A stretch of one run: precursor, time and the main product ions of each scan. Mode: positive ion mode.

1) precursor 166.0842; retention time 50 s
84.959:19 103.056:26 107.048:21 120.080:723 121.084:43 126.951:19 131.047:16 149.062:16 162.017:16 166.086:999

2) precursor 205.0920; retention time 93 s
133.083:25 146.055:81 159.085:129 188.069:999 189.068:105 192.984:41

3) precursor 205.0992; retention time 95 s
132.077:29 144.078:96 146.059:69 147.069:41 170.058:48 188.069:999 189.073:88

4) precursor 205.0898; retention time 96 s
75.003:33 146.057:71 159.089:140 186.999:36 188.068:999 189.046:17 189.066:45 189.097:11

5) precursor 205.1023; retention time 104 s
116.975:24 132.077:20 144.077:11 146.057:117 147.059:18 177.015:17 186.996:18 188.070:999 189.072:112 189.114:16

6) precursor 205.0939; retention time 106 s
116.057:22 117.069:29 143.080:18 144.047:20 146.063:105 159.094:137 170.055:20 188.070:999 189.073:196 205.098:321

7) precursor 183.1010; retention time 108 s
112.972:76 113.967:164 125.031:54 125.105:79 133.028:74 134.006:77 137.058:92 141.954:95 154.993:108 159.966:307 183.097:999

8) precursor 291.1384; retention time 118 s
133.109:37 209.086:10 243.040:58 246.924:40 247.046:37 270.058:27 270.134:40 289.236:48 291.138:999

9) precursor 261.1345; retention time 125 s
207.009:121 238.002:97 261.131:999

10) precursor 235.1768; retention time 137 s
86.099:121 125.033:99 181.055:87 183.065:97 210.956:67 228.952:67 233.144:94 235.179:999

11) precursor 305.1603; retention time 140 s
138.064:586 167.066:982 214.082:689 246.074:758 262.024:637 268.808:844 276.096:999 303.144:827

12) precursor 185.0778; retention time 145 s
125.062:618 126.031:453 142.995:772 152.025:649 154.054:536 163.117:999

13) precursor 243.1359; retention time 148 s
128.064:91 133.100:95 156.075:77 163.150:33 182.947:47 185.112:55 197.127:851 198.127:164 199.094:22 209.114:66 225.120:50 243.133:999

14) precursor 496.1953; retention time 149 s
97.029:112 133.046:171 153.060:139 185.077:999 197.076:117 209.085:123 223.055:112 227.097:209 281.096:130 296.933:130 299.121:177 317.110:99 347.128:294 349.130:139

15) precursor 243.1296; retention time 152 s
84.046:122 99.043:93 132.108:148 148.986:46 165.051:122 177.050:103 183.105:105 185.115:112 197.127:539 198.125:156 209.079:74 209.154:124 225.123:116 243.130:999

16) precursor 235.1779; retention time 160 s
86.094:278 99.989:71 147.075:66 184.968:25 199.167:81 211.958:71 235.179:999

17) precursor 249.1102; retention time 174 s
146.063:50 159.080:127 171.041:81 174.998:118 187.068:69 191.116:50 203.065:97 219.094:58 220.103:69 231.109:43 249.109:999

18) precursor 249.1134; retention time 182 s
187.079:661 191.101:369 199.066:984 230.105:231 233.160:999

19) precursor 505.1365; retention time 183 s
165.129:90 169.057:112 177.163:119 183.057:89 191.091:89 206.042:141 209.152:161 247.072:116 268.913:109 349.175:107 365.101:105 371.209:130 388.129:87 505.132:999

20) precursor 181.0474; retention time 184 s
125.055:101 152.109:93 171.058:107 181.048:999

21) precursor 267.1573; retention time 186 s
144.054:16 161.094:36 161.135:22 178.068:25 207.115:16 218.090:20 231.104:19 231.133:18 234.096:20 243.080:22 249.110:145 249.150:43 250.108:42 267.156:999

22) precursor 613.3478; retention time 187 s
86.096:88 237.968:80 271.099:108 289.129:93 389.124:65 390.184:59 421.254:120 429.496:67 460.243:65 526.174:77 548.291:64 553.075:87 593.363:60 613.341:999

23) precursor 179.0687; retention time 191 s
105.067:138 133.062:85 161.056:175 179.066:999

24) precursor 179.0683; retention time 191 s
91.051:120 97.101:96 121.060:90 123.036:85 147.045:34 179.069:999

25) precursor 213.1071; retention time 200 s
84.967:201 153.089:186 172.951:170 192.022:221 195.116:280 213.109:999

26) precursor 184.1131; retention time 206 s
75.030:96 79.055:186 125.034:113 159.968:119 161.099:259 162.095:148 163.116:241 181.094:165 184.114:999

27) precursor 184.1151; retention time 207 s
155.066:188 159.958:214 161.096:999 162.101:353 163.110:223 177.986:144 179.107:532 180.021:249

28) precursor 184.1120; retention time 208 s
77.008:143 125.076:25 131.973:141 159.966:112 161.096:247 163.118:66 184.112:999

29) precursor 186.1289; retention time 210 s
93.037:191 118.077:159 127.099:71 145.099:344 163.091:155 163.116:680 169.081:85 177.015:122 181.120:118 186.130:999

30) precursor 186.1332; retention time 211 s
75.030:80 99.063:129 100.059:152 122.105:178 127.093:186 145.100:138 146.100:157 161.979:97 163.114:999 164.116:131 170.056:108 177.021:93 181.122:411 181.952:229

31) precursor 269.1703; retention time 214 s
121.065:96 170.996:102 184.989:77 198.952:70 201.941:87 209.116:120 228.026:75 228.986:62 230.213:61 253.146:103 267.122:59 269.170:999

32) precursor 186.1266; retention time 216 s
102.965:62 109.064:80 127.093:112 128.952:51 135.996:24 144.904:107 145.108:78 146.105:193 161.095:24 163.114:999 163.938:52 164.112:48 181.122:80

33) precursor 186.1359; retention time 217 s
109.090:108 114.973:104 143.082:117 144.990:106 145.103:104 146.104:128 158.012:75 163.002:71 163.112:999 164.103:228 164.120:190 181.122:347

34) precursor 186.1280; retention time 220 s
79.020:104 90.046:124 97.989:159 127.085:163 128.095:212 134.966:106 145.108:273 146.100:114 163.031:131 163.116:999 164.118:161 181.126:506 182.121:106 186.130:948

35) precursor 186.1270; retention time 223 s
75.028:93 95.022:109 103.056:27 127.059:99 127.093:73 145.083:61 147.078:44 163.003:23 163.114:999 164.117:105 181.097:30 181.124:547 181.951:54 182.133:79

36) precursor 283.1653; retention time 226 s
107.051:797 181.078:38 189.123:237 219.135:187 223.016:126 223.140:142 224.995:107 235.022:98 240.030:63 247.122:98 247.233:120 256.889:183 265.157:120 283.165:999

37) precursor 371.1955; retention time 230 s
96.054:119 171.019:97 199.118:132 200.093:275 201.103:485 202.103:224 211.067:107 277.086:101 327.018:105 331.093:144 343.204:115 349.022:97 369.218:154 371.193:999

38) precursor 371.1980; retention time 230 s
157.052:100 170.057:86 171.956:112 199.060:101 200.090:132 201.103:434 237.148:91 246.131:168 273.117:96 343.203:247 353.154:108 354.195:130 369.178:88 371.193:999

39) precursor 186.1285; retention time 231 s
108.053:83 124.086:156 127.094:108 145.102:58 150.840:27 163.112:999 164.118:133 181.124:808 182.124:109 186.130:687

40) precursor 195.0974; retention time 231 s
135.043:999

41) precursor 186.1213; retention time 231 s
107.051:61 127.092:60 128.096:100 135.082:70 145.107:158 161.102:92 163.114:999 164.111:254 169.093:74 177.020:72 181.125:337

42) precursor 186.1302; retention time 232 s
75.024:52 93.036:45 117.987:25 127.089:51 135.114:58 145.104:117 161.105:50 163.113:999 164.109:71 169.083:40 179.948:64 181.124:351 186.128:430

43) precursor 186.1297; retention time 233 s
93.038:202 99.064:77 117.075:71 127.093:127 128.101:85 145.102:252 159.999:72 163.113:882 164.118:66 165.172:50 168.128:62 181.122:528 186.130:999

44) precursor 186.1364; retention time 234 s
98.049:55 99.064:48 107.059:67 121.069:39 125.056:52 127.094:39 145.102:119 146.108:79 163.113:999 164.118:141 165.099:44 181.123:212 182.121:56 186.132:641

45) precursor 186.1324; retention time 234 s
75.027:39 89.036:31 93.039:48 99.120:34 127.091:81 145.107:53 163.114:999 163.967:39 164.121:75 178.040:23 181.124:351 182.127:25 186.128:516

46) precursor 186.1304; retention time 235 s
79.019:34 83.085:37 93.038:41 107.057:46 125.064:44 127.098:76 163.114:999 164.117:140 169.121:62 180.018:37 181.124:280 181.961:36 182.126:31 186.129:518

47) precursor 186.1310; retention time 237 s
95.011:43 145.101:183 147.103:131 163.114:861 164.126:159 169.086:92 181.093:60 181.125:504 186.131:999

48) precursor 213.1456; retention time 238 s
149.930:165 155.101:98 159.101:89 167.075:107 171.009:100 190.989:109 206.973:136 211.133:112 213.142:999

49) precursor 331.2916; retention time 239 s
120.966:159 125.094:142 167.065:127 175.112:154 190.130:139 203.018:144 211.083:149 212.202:668 213.199:185 284.084:166 295.185:187 307.214:183 329.154:127 331.294:999

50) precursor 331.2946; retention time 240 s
143.070:123 143.109:125 209.122:96 212.202:999 213.201:138 223.111:176 226.061:100 240.010:117 261.049:121 295.192:298 297.145:140 301.031:85 308.207:179 331.293:678

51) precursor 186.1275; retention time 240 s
99.062:76 127.092:124 145.104:226 163.115:999 164.124:68 181.124:380 186.127:943

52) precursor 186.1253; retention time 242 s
104.056:53 113.064:58 120.049:51 127.094:84 145.102:145 146.107:34 161.968:30 163.114:999 181.086:43 181.126:462 182.131:50 183.117:48 186.129:699

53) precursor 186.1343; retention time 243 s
77.003:33 95.015:33 97.990:36 107.057:45 127.094:148 136.084:43 140.107:55 145.103:65 146.104:35 163.113:999 164.120:120 181.124:349 182.120:39 186.131:608

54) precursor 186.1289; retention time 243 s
75.027:39 85.046:33 97.047:40 115.056:42 128.092:40 145.103:142 146.100:37 158.104:52 163.113:999 163.940:38 164.117:79 181.124:351 182.127:92 186.128:825

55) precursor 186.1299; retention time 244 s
99.063:33 107.052:19 115.058:11 120.979:29 127.103:53 145.103:56 149.136:30 163.114:999 164.116:131 168.979:24 179.947:30 181.124:294 182.128:13 186.129:614

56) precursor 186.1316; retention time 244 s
75.027:57 77.009:64 93.039:74 95.015:61 107.052:122 127.091:66 136.951:67 143.999:64 145.110:120 163.114:999 164.120:215 172.960:62 181.123:628 186.130:879

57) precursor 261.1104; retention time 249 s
179.906:999 188.102:548 194.977:464 225.146:703 233.073:506 242.872:914 243.141:689

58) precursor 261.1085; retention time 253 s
137.739:47 261.111:999

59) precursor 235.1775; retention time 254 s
86.095:313 109.067:69 126.039:56 168.949:58 193.121:67 200.199:68 203.104:41 233.161:56 235.178:999

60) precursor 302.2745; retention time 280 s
96.079:63 109.101:96 183.174:96 200.199:64 203.015:65 214.990:60 236.233:287 237.240:143 249.215:72 264.227:85 265.221:61 266.245:999 267.250:268 284.260:88

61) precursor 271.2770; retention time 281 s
231.137:93 237.131:118 240.234:999 241.237:514 242.106:185 254.245:282

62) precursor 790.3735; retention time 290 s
105.068:244 106.079:18 121.063:31 147.061:27 230.095:17 267.123:110 369.183:27 387.179:999 388.183:296 389.188:41 404.204:369 405.204:86 406.214:37 409.163:254

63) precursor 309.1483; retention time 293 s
107.050:139 145.095:88 161.064:110 179.074:80 197.062:71 199.071:85 211.070:77 229.079:71 232.089:98 235.079:110 249.111:72 275.199:71 277.124:121 309.145:999

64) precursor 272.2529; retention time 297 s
95.084:77 102.054:94 150.053:77 191.177:65 236.241:112 238.221:65 254.249:999 267.983:27

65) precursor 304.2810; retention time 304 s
190.956:29 228.209:57 230.252:34 243.950:11 247.006:29 259.089:35 268.265:143 286.280:102 287.163:63 287.267:48 302.283:44 304.285:999

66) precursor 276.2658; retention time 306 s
91.051:296 103.037:131 126.028:181 173.131:106 184.201:131 191.085:89 217.074:109 217.103:39 226.255:179 274.274:123 276.266:999

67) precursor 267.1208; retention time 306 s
91.053:97 95.051:271 114.057:202 115.069:146 119.047:999 201.941:38 207.090:118 219.087:247 227.038:87 249.109:265 267.119:571

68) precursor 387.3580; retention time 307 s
91.018:26 95.084:30 105.074:64 119.048:141 178.975:27 184.071:27 249.113:129 250.113:48 267.118:160 268.261:999 269.128:26 269.264:128 291.056:30 387.359:703

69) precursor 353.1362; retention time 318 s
119.089:177 181.050:151 183.098:128 184.172:154 196.108:168 199.163:142 211.070:200 247.199:105 269.082:165 277.115:142 291.248:145 331.303:128 351.111:136 353.139:999

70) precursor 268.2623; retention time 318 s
96.090:40 98.100:34 113.058:43 119.046:102 120.048:27 171.112:40 205.194:22 268.260:999

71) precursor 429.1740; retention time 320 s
239.130:200 240.130:87 245.076:65 257.142:216 275.150:384 293.159:73 347.113:159 365.131:999 366.134:219 367.130:127 369.202:72 383.143:215 388.149:120 402.168:68

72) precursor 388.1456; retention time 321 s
119.049:496 131.047:108 183.174:172 257.141:190 267.121:691 268.135:120 275.151:256 276.155:268 365.128:999 366.126:207 367.131:153 373.170:136 383.142:625 384.148:167

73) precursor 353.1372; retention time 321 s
102.059:38 116.006:89 117.073:148 163.149:129 230.133:25 272.099:22 301.250:67 318.170:63 331.299:71 335.176:83 349.733:52 350.113:51 353.133:999

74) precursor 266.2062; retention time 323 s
263.807:999

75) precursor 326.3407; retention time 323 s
209.147:47 266.205:28 268.121:43 268.261:47 278.280:39 290.283:32 308.297:43 308.715:20 326.343:999

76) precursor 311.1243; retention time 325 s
97.097:87 109.096:97 127.116:137 142.932:117 153.082:77 189.121:85 217.189:69 227.125:125 237.107:77 238.935:105 291.185:81 295.189:67 309.193:147 311.126:999

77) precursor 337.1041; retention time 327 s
85.065:199 249.095:180 301.251:539 321.188:168 334.145:96 335.313:176 337.109:999

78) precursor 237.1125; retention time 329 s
119.048:999 120.054:556 124.090:58 152.079:251 214.996:161 235.179:358 237.109:672

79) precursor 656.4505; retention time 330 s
145.067:55 211.202:63 229.119:38 231.121:91 236.978:55 264.265:72 271.122:54 282.277:999 283.286:63 300.286:629 301.293:138 356.884:45 379.142:60 467.205:41

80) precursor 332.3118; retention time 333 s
205.948:142 207.132:304 223.066:269 230.130:255 242.197:488 254.268:319 263.084:198 278.286:333 296.298:488 313.271:333 314.300:999 315.250:241

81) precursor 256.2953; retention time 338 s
81.075:26 103.072:18 111.080:11 237.150:11 256.298:999

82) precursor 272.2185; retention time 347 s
90.056:999 109.100:229 115.997:223 160.995:46 180.023:128 183.176:318 196.022:232 197.072:177 206.036:196 206.933:170 230.051:236 251.006:134 255.208:138

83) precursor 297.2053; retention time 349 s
136.837:286 147.931:857 153.105:999 165.135:771 197.160:642 209.080:614 235.235:457 239.240:728 257.749:300 279.234:385 287.147:614 295.197:685 295.232:571

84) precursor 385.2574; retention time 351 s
228.090:63 246.062:48 292.186:47 327.086:100 334.998:75 337.168:55 363.071:64 365.141:90 367.307:60 385.254:999

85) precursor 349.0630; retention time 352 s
215.916:50 217.805:75 225.016:144 237.140:198 280.885:137 291.156:180 316.987:111 347.331:356 349.059:999

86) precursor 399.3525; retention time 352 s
134.089:15 219.093:14 237.105:12 296.294:999 297.297:238 298.299:42 301.151:11 313.386:13 372.163:10 399.356:211

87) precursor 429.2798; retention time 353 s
138.932:67 209.070:62 268.148:102 287.218:127 293.023:70 308.286:56 347.094:59 358.177:48 387.140:62 388.049:89 426.123:88 427.169:38 427.380:163 429.276:999

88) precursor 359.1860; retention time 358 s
105.032:190 109.097:134 148.986:999 166.998:168 197.117:149 270.039:199 281.247:168 296.297:149 301.239:93 341.245:280 357.260:230 357.351:177 359.182:775

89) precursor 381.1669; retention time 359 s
100.073:68 145.083:101 212.208:128 213.127:63 227.208:185 228.198:239 244.917:76 255.097:54 279.160:70 298.208:32 301.245:96 363.277:88 364.281:93 381.166:999

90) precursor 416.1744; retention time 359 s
151.099:137 172.942:144 247.229:209 285.175:255 286.185:175 293.211:161 295.264:168 303.180:471 304.188:303 319.285:418 336.308:202 373.272:120 393.157:999 411.178:264

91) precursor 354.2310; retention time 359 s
81.037:666 95.084:404 117.075:785 211.208:857 219.102:797 299.268:404 307.271:595 313.286:214 331.306:987 331.656:131 351.131:309 354.228:999

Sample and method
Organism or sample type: Homo sapiens
MS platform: maXis
Study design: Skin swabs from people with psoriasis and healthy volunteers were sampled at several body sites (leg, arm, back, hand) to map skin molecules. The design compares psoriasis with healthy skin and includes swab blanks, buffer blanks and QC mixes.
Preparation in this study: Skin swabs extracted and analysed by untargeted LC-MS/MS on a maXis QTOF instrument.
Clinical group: psoriasis
Material: skin swab
Project: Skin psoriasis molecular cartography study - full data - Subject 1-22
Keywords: Skin, Psoriasis
Repository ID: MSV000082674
